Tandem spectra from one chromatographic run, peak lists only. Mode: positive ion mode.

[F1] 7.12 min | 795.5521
795.5518 999

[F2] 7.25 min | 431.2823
429.3209 999
431.2815 136

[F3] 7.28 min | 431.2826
133.0854 41
428.2756 102
428.7762 53
429.3212 999
431.2814 312

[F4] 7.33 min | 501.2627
215.0439 219
319.1378 61
343.1293 62
371.1253 159
372.1249 37
389.1345 58
399.1901 119
400.1952 45
401.2076 64
427.1877 91
443.3352 119
445.1992 300
446.2024 96
498.3253 87
498.8273 45
499.3257 41
499.3690 105
501.2618 999

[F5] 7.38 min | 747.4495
315.0979 43
389.1740 90
445.2353 999
446.2388 284
447.2408 42

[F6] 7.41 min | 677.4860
184.0734 8
337.1057 15
365.1367 14
445.2370 6
619.4457 11
675.4689 10
677.4863 999

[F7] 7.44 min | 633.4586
575.4195 6
631.4038 8
631.4427 13
633.4583 999

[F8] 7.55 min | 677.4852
337.1057 26
338.1092 6
355.2871 6
365.1369 63
366.1410 10
617.4096 6
619.4536 5
674.4609 5
675.4622 16
677.4865 999

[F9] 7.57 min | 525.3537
89.0589 12
117.0897 10
133.0857 36
175.0993 10
177.1115 14
387.2469 13
489.8213 9
523.3338 12
525.3536 999

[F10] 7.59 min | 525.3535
89.0597 47
133.0855 47
177.1118 45
203.1078 24
273.1800 29
522.3523 14
523.3284 20
523.3718 19
525.3532 999

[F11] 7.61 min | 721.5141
231.0556 15
285.1785 14
325.1944 16
337.1057 21
407.1823 15
423.2052 16
497.2693 33
718.4340 19
718.5162 22
719.3919 20
719.4566 53
721.5134 999

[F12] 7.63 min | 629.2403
189.0138 28
261.1105 284
262.1145 51
287.0882 35
325.1997 16
409.1275 297
410.1301 77
411.1341 18
507.2021 155
508.2034 58
626.0119 16
626.3435 24
626.4006 15
626.6858 20
627.0104 21
627.3678 23
627.3997 24
629.2405 999

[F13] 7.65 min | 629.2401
189.0161 43
243.0994 17
261.1106 375
262.1131 46
287.0897 29
385.1631 17
409.0700 13
409.1283 281
410.1322 61
449.1625 12
507.2024 123
508.2059 51
626.3621 12
629.2399 999

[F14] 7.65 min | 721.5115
337.1048 16
407.1852 33
408.1874 9
689.3516 9
718.4545 11
719.4761 18
721.5117 999

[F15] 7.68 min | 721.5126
407.1872 11
718.4846 25
719.4023 24
719.4558 19
721.5127 999

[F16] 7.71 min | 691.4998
227.1414 13
337.1025 28
688.4584 19
689.4515 42
689.7136 15
691.4999 999

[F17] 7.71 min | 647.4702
337.1048 177
338.1055 33
531.2608 18
589.4335 11
644.4282 22
645.4020 13
645.4534 33
647.4733 999

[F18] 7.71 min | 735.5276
732.4872 60
733.4545 45
733.5013 76
733.9585 30
735.5290 999

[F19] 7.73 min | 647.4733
195.1037 12
337.1071 189
338.1117 23
525.2462 15
644.4454 20
645.3367 12
645.3893 25
645.4500 26
647.4733 999

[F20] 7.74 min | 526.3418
154.1264 50
319.1133 82
509.3171 61
524.3438 999
526.3440 382

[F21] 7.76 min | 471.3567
109.1037 64
147.1156 49
185.1326 62
189.1653 56
229.1544 62
339.2721 74
366.2960 54
383.3387 334
384.3384 121
407.3296 46
423.3314 74
425.3414 156
426.3470 175
435.3286 63
453.3390 999
454.3393 407
455.3484 96
469.3511 46

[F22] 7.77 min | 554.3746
551.3660 12
552.3934 10
554.3750 999

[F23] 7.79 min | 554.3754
117.0895 5
517.3339 10
551.3868 14
552.3693 6
554.3745 999

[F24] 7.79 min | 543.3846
109.0996 229
117.0891 523
175.1319 229
233.0791 467
233.1743 360
255.1577 330
313.2024 357
314.2077 303
337.1073 339
389.2498 282
390.2583 244
447.2990 348
505.3423 419
541.3751 999
543.3859 502

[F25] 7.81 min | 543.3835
115.0761 246
117.0906 999
175.1318 652
233.0800 414
233.1749 368
249.1412 229
255.1554 272
313.1989 739
331.2137 530
337.1082 501
389.2535 941
447.2948 767
448.3029 249
505.3341 541
506.3343 237
541.3593 316
541.3997 330
543.3812 559

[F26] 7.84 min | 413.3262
93.0709 27
121.0998 32
133.1014 36
199.1423 26
295.1949 78
313.2046 108
331.2149 77
397.3457 33
411.3658 165
413.3243 999

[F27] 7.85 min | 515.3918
233.0771 21
513.3597 96
515.3926 999

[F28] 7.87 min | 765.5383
337.1113 14
449.3025 36
450.3088 23
763.5043 39
765.5397 999

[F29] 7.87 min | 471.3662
135.0786 28
151.1113 28
212.9507 36
307.1129 25
327.2641 27
437.3412 108
438.3483 55
455.3467 29
456.3603 21
469.3451 25
471.3668 999

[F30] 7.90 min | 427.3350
121.1017 48
201.1613 71
243.1722 73
381.3156 345
382.3188 56
409.3135 60
427.3388 999

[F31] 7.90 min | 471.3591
135.1165 48
187.1458 62
251.0465 412
307.1104 423
363.1706 282
369.3152 311
370.3225 97
411.3260 443
412.3271 163
419.2350 63
435.3254 66
437.3434 53
453.3407 70
454.3437 52
468.3492 46
469.3144 46
469.3500 93
471.3652 999

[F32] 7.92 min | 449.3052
162.9750 70
180.9886 151
362.2556 88
447.3057 51
449.3054 999

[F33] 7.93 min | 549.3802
233.0797 23
337.1063 35
546.3575 20
546.4069 130
546.8579 22
547.3079 36
547.3588 102
549.3795 999

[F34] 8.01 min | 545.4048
115.0741 18
337.1022 32
524.4162 20
543.3439 24
545.4046 999

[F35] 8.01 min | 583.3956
463.2227 7
521.2781 8
545.3292 6
581.2957 15
581.4150 12
581.8125 7
583.3954 999

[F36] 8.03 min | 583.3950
365.1328 5
523.3379 6
558.0064 6
580.3917 5
581.2997 6
581.4232 7
583.3947 999

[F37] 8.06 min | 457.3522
135.1151 47
149.1299 46
437.3422 47
455.3511 46
457.3517 999

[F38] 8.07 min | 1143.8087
1143.8054 999

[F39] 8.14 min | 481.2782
351.1461 24
425.2181 90
426.2136 40
479.3345 29
481.2781 999

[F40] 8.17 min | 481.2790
121.1014 26
425.2171 118
426.2158 44
443.3150 48
479.2960 30
479.3401 58
481.2779 999

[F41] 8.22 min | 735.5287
337.1017 18
365.1475 13
396.2505 11
556.4808 11
732.4056 12
732.4670 12
733.5093 17
735.5280 999

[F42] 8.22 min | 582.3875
180.9902 65
235.0002 54
244.9826 33
262.9967 104
579.4029 26
580.3445 24
580.4091 27
582.3874 999

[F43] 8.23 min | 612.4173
283.2636 13
317.1744 14
609.3426 122
609.4271 25
609.9050 16
610.3471 49
612.4158 999

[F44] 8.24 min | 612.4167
259.0335 13
269.1327 7
283.2640 26
284.2711 6
317.1771 14
609.3415 70
609.4265 12
609.8380 9
609.9102 7
610.3505 58
612.4156 999

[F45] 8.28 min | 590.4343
87.0442 35
117.0906 75
175.1300 39
587.4150 999
588.4206 398
590.4284 44

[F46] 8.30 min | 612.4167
269.1368 9
315.0974 6
337.1057 5
609.3411 51
609.4190 9
609.8428 6
610.3495 31
610.4113 7
612.4162 999

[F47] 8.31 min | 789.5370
337.1038 21
365.1340 22
366.1422 6
477.3326 6
551.3157 13
786.5690 5
787.4439 8
787.5198 12
787.5634 21
787.9536 6
789.5381 999

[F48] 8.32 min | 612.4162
129.0140 9
269.1367 5
317.1725 7
433.3472 5
551.3188 6
609.3425 47
609.4165 8
609.8459 6
610.3442 24
612.4155 999

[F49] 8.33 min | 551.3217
393.1936 7
421.1842 16
449.2520 100
450.2507 24
451.2692 49
452.2745 13
477.2486 101
478.2491 17
479.2537 9
493.2536 9
494.2406 8
495.2609 39
496.2660 15
507.3391 8
519.3075 11
549.3046 63
551.3202 999

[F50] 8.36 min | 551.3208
393.1835 15
449.2548 153
450.2609 24
451.2694 49
452.2781 13
453.2625 16
477.2468 102
478.2708 16
493.2388 13
495.2607 84
496.2593 28
507.3138 12
519.3102 21
549.3040 38
549.3906 16
551.3203 999

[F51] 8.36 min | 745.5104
184.0723 56
742.4152 46
742.5148 56
743.4041 48
743.4688 125
743.9267 95
744.0007 46
745.5117 999

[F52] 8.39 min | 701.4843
261.1079 30
337.1010 39
365.1380 49
409.2620 35
409.7745 33
467.3080 45
699.3757 53
699.4514 39
701.4827 999

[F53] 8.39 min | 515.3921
477.3351 61
513.3553 184
515.3924 999

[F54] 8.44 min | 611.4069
309.2785 16
317.1763 12
327.2314 30
328.2316 15
608.3339 24
608.4103 15
609.3388 264
609.3979 37
611.4077 999

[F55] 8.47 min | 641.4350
305.1561 6
325.1987 16
337.1044 12
638.3695 6
638.4279 7
639.3048 7
639.4512 7
639.9092 7
641.4369 999

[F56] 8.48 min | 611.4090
317.1745 39
608.3353 71
608.3982 44
609.3425 916
609.4101 84
609.8600 55
609.9076 60
611.4058 999

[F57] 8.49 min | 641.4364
325.1980 7
337.1052 5
641.4371 999

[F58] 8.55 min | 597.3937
261.1302 62
301.1785 29
337.1046 31
574.3876 87
574.8936 53
575.3912 43
595.3616 44
595.4070 55
597.3926 999

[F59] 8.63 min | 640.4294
325.1986 18
337.1071 14
399.2633 8
637.4151 21
638.4658 8
640.4295 999

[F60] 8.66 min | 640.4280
325.2041 14
337.1063 19
637.4576 12
638.4424 13
640.4293 999

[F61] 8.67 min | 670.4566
337.1114 18
667.4730 12
667.5214 19
668.4718 12
668.5241 12
670.4568 999

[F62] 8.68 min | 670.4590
365.1396 8
667.3720 8
667.4470 10
667.5170 20
667.8892 8
667.9525 7
670.4587 999

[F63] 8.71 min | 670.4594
667.5149 9
670.4597 999

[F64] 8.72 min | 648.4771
87.0447 111
99.0791 58
108.0832 110
115.0736 33
117.0897 203
157.1222 98
166.1277 52
175.1313 142
337.1050 999
338.1086 134
365.1354 61
645.4750 92
646.4996 43

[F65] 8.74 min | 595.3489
337.1111 15
409.1562 13
465.2148 31
483.2143 12
521.2758 13
539.2886 110
540.2875 34
592.4102 9
593.3766 22
595.3496 999

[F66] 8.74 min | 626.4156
479.0007 44
541.0167 87
542.0188 33
559.0242 46
603.4066 34
603.9116 31
623.0359 999
624.0385 199
626.4156 628

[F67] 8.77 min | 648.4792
87.0424 180
99.0771 42
108.0835 138
115.0760 61
117.0909 228
118.0917 44
157.1222 130
175.1323 129
233.1737 94
278.9923 109
309.2278 38
337.1061 999
338.1098 112
645.3734 40
645.4429 74

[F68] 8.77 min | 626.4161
541.0104 100
559.0219 40
623.0364 999
624.0406 250
626.4146 306

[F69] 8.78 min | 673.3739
669.9540 37
670.4603 999
670.9615 776
671.4627 346
673.3752 55

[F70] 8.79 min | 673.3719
407.2058 55
669.9504 64
670.4590 999
670.9611 806
671.4617 348
673.3704 82

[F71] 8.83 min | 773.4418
337.1049 303
338.1096 54
459.3243 999
460.3268 349
461.3335 65

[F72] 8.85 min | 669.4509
184.8886 10
325.1915 7
365.1385 12
619.3999 10
652.4066 9
666.5020 10
666.7472 31
667.0800 27
667.4365 29
667.5124 26
667.7478 14
669.4481 999

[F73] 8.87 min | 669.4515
169.0117 20
311.2947 15
365.1357 21
387.2475 23
499.3383 15
666.4446 17
666.4960 22
666.7386 12
667.4565 44
667.9495 18
669.4506 999

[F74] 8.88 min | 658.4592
115.0733 160
253.1462 49
271.1889 44
305.1575 82
311.1782 49
369.2209 54
387.2343 115
388.2431 52
445.2810 88
503.3210 79
561.3678 63
563.3727 59
619.4031 46
637.7374 59
655.4349 999
655.9307 862
656.4348 369
656.9321 128

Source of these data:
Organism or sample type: Homo sapiens
MS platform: maXis
Study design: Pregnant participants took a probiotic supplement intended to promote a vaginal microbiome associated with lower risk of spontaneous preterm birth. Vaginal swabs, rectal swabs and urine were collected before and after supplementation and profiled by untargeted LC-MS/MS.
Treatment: after probiotic supplement
Clinical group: pregnant
Material: rectal swab
Method: C18 RP-UHPLC, positive, Bruker maXis Impact
Study: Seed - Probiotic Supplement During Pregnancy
